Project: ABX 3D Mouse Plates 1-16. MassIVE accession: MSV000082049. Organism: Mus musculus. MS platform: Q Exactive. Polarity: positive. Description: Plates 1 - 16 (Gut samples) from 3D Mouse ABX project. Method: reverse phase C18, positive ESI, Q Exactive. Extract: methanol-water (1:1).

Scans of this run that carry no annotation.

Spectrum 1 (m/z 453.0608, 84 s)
{282.0286, 100 | 264.0180, 57 | 453.0616, 29 | 238.0392, 6 | 256.0492, 5 | 220.0274, 4 | 162.0552, 4 | 283.0309, 3 | 242.7817, 3 | 369.3700, 3 | 216.0857, 3 | 104.9338, 3 | 101.9720, 3}

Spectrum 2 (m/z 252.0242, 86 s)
{252.0250, 100 | 226.0447, 12 | 233.0925, 9 | 86.0967, 7 | 205.0954, 7 | 225.7701, 6 | 103.0226, 6 | 112.9226, 5 | 57.0049, 5}

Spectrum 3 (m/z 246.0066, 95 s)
{86.0966, 100 | 238.0388, 81 | 220.0281, 53 | 210.0435, 31 | 236.0245, 28 | 56.9652, 7 | 192.0330, 5 | 202.0179, 5 | 228.0539, 4 | 87.0996, 4 | 95.0633, 4 | 230.7806, 4 | 218.0130, 3 | 190.0176, 3}

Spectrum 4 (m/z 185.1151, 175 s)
{185.1154, 100 | 86.0966, 80 | 72.0811, 12 | 84.9598, 7}

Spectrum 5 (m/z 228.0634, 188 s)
{228.0648, 100 | 86.0966, 59 | 70.0654, 16 | 153.1225, 4 | 73.9465, 3}

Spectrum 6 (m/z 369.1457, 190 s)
{369.1462, 100 | 70.0654, 27 | 86.0966, 13 | 245.1189, 10 | 239.0821, 10 | 162.0550, 9 | 72.0811, 9 | 340.0305, 8 | 346.6614, 7}

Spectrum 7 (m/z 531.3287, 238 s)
{531.3299, 100 | 86.0965, 15 | 72.0810, 10 | 84.0808, 9 | 137.0601, 7 | 169.8110, 7 | 132.8618, 6 | 71.9981, 6}

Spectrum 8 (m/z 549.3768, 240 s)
{549.3820, 100 | 86.0969, 22 | 70.0654, 8 | 120.0808, 7 | 72.0811, 7 | 533.6046, 6}

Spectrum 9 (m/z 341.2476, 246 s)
{341.2495, 100 | 161.1329, 13 | 159.1175, 11 | 199.1482, 11 | 281.2272, 10 | 105.0702, 10 | 133.1015, 10 | 81.0701, 10 | 107.0854, 9 | 323.2398, 9 | 145.1011, 9 | 93.0702, 8 | 95.0858, 8 | 109.1018, 7}

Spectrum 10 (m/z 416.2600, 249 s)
{416.2612, 100 | 167.0704, 9 | 181.0503, 9 | 81.0703, 8 | 191.0696, 7 | 70.0656, 6 | 110.0715, 6 | 161.1994, 6 | 109.1019, 5 | 187.0224, 5 | 86.0965, 5 | 56.9400, 5}

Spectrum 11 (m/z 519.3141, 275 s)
{447.2932, 100 | 519.3110, 98 | 448.2930, 10 | 148.0036, 4 | 86.0964, 2}

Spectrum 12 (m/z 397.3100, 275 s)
{397.3049, 100 | 70.0654, 11 | 81.0702, 6 | 379.3345, 4 | 86.0968, 3 | 84.0812, 3 | 75.8782, 3}

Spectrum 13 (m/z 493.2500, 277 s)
{465.2528, 100 | 447.2404, 52 | 429.2318, 23 | 411.2208, 15 | 84.0811, 12 | 466.2559, 10 | 448.2438, 7 | 474.3066, 6 | 483.2635, 5 | 130.0868, 4 | 393.2098, 3 | 475.3062, 3 | 459.7263, 3}

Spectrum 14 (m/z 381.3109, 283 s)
{381.3092, 100 | 363.3010, 75 | 72.0812, 66 | 346.2745, 49 | 163.0755, 19 | 292.2269, 19 | 364.2881, 9 | 275.2005, 9 | 69.0703, 8 | 362.2903, 7 | 159.1173, 7 | 113.0600, 6 | 151.0765, 6 | 147.0811, 6}

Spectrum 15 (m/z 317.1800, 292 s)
{317.1783, 100 | 56.9653, 30 | 291.1261, 8}

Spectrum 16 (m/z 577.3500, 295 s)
{577.3571, 100 | 505.3357, 87 | 506.3385, 11 | 188.0710, 10 | 86.0968, 4 | 302.3571, 3 | 338.8285, 3 | 129.0078, 3 | 331.0255, 2 | 102.9504, 2}

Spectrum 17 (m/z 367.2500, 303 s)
{367.2460, 100 | 138.0553, 19 | 168.0654, 4 | 318.8995, 3 | 114.9164, 3}

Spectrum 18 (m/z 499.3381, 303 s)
{499.3423, 100 | 209.1157, 6 | 481.3318, 2 | 313.2143, 2 | 100.9628, 1 | 107.0861, 1 | 73.8844, 1 | 52.9553, 1 | 50.0517, 1}

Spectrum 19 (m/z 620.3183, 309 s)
{230.0428, 100 | 620.3193, 18 | 140.0681, 14 | 231.0474, 6 | 86.0966, 6 | 129.1020, 5 | 413.2599, 4 | 527.8764, 4 | 315.1677, 4 | 316.1700, 4 | 137.0390, 4 | 317.2946, 3 | 70.0652, 3}

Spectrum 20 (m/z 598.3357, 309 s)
{162.0552, 100 | 208.0607, 72 | 190.0499, 36 | 180.1021, 35 | 181.1057, 8 | 163.0584, 6 | 86.0966, 5 | 209.0636, 4}

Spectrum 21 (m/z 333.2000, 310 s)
{333.2045, 100 | 331.1350, 36 | 285.1315, 10 | 245.2605, 8 | 205.0815, 6}

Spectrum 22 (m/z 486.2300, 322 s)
{445.2042, 100 | 463.2143, 35 | 427.1988, 9 | 355.1716, 8 | 70.0655, 7 | 446.2127, 7 | 371.8741, 7 | 88.9408, 6 | 163.1206, 6}

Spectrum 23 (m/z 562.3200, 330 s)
{162.0554, 100 | 355.2647, 53 | 208.0607, 42 | 190.0501, 34 | 356.2673, 12 | 95.0854, 8 | 132.8351, 8 | 245.7275, 8}

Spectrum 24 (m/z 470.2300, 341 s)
{429.2086, 100 | 411.1987, 60 | 430.2103, 14 | 85.0285, 11 | 412.2019, 10 | 335.1459, 9 | 307.1137, 8 | 427.1938, 7 | 409.1817, 7 | 428.2022, 7 | 337.1610, 4 | 174.9895, 3 | 447.2208, 3 | 60.0813, 3}

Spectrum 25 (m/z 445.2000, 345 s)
{445.2041, 100 | 425.1772, 35 | 426.1833, 13 | 427.1931, 8 | 443.1900, 7 | 428.1984, 6 | 389.1772, 6 | 405.1543, 2 | 390.1693, 2 | 408.1747, 2 | 395.1672, 2 | 406.1626, 2 | 366.1646, 2 | 423.1651, 2}

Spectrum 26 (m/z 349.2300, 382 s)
{309.1524, 100 | 307.1340, 63 | 290.0950, 53 | 134.1168, 41 | 69.9119, 38 | 114.1354, 37 | 55.9349, 34}

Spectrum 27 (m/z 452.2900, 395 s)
{452.2888, 100 | 317.2458, 63 | 115.0371, 15 | 171.9391, 6 | 130.0191, 6}

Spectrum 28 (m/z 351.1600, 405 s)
{351.1614, 100 | 123.0441, 39 | 255.0672, 16 | 332.6656, 7 | 349.1435, 7 | 105.8651, 6 | 74.0813, 6 | 60.9489, 6}

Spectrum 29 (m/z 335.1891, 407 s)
{335.1895, 100 | 239.0943, 22 | 253.1103, 13 | 174.8626, 7 | 323.0066, 7 | 57.0717, 7}

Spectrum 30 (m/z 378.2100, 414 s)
{337.1823, 100 | 355.1935, 65 | 335.1670, 44 | 123.0443, 27 | 378.2115, 24 | 338.1861, 12 | 333.1501, 7 | 353.1769, 6 | 361.2729, 4 | 356.1952, 4 | 336.1794, 3 | 90.9476, 3 | 187.7868, 3 | 171.8613, 3}
